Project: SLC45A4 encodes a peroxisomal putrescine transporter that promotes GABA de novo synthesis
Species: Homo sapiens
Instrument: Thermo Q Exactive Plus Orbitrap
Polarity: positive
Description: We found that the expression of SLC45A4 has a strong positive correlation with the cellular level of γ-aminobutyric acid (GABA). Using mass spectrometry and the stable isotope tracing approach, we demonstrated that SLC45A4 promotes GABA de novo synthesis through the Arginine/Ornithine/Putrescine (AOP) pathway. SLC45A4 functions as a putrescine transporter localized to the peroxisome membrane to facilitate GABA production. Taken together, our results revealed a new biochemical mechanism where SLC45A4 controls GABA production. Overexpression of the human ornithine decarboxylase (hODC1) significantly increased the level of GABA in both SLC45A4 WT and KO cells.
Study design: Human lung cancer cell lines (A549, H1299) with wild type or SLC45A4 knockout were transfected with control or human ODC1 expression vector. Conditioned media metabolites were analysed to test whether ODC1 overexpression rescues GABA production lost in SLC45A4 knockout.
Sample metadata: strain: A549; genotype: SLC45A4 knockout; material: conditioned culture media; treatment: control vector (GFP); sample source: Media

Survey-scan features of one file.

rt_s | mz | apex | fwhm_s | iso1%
228 | 200.034 | 8.6e4 | 28 | -
228 | 239.978 | 5.5e4 | 29 | -
228 | 289.126 | 3.7e4 | 7 | -
230 | 222.005 | 1.5e5 | 28 | -
230 | 204.994 | 6.2e4 | 39 | -
230 | 158.097 | 3.9e4 | 130 | -
232 | 184.046 | 4.1e4 | 34 | -
233 | 184.057 | 4.2e4 | 24 | -
234 | 243.083 | 4.5e4 | 122 | -
235 | 115.062 | 1.4e5 | 6 | -
235 | 242.100 | 5.5e4 | 61 | -
235 | 302.196 | 5.4e4 | 14 | -
235 | 227.991 | 4.8e4 | 34 | -
235 | 156.102 | 4.0e4 | 12 | -
235 | 595.935 | 1.5e5 | 3 | -
235 | 588.959 | 1.4e5 | 3 | -
235 | 550.915 | 7.1e4 | 3 | -
235 | 258.030 | 4.3e4 | 33 | -
236 | 210.041 | 4.4e4 | 7 | -
236 | 496.304 | 4.3e4 | 8 | -
236 | 573.911 | 4.1e4 | 3 | -
236 | 555.890 | 7.3e4 | 4 | -
236 | 567.942 | 5.2e4 | 2 | -
236 | 577.872 | 3.8e4 | 2 | -
236 | 195.186 | 3.8e4 | 25 | -
236 | 570.940 | 1.4e5 | 3 | -
236 | 612.942 | 7.2e4 | 4 | -
236 | 595.913 | 5.6e4 | 3 | -
236 | 536.886 | 5.3e4 | 4 | -
236 | 482.406 | 4.2e4 | 7 | -
236 | 620.885 | 4.0e4 | 3 | -
237 | 180.978 | 5.1e4 | 31 | -
237 | 201.997 | 3.7e4 | 9 | -
238 | 140.068 | 4.4e4 | 29 | -
239 | 89.048 | 7.7e4 | 7 | -
240 | 90.056 | 4.7e4 | 28 | -
241 | 176.066 | 4.6e4 | 12 | -
241 | 163.983 | 4.3e4 | 79 | -
241 | 133.099 | 6.3e4 | 11 | -
241 | 363.118 | 5.4e4 | 13 | -
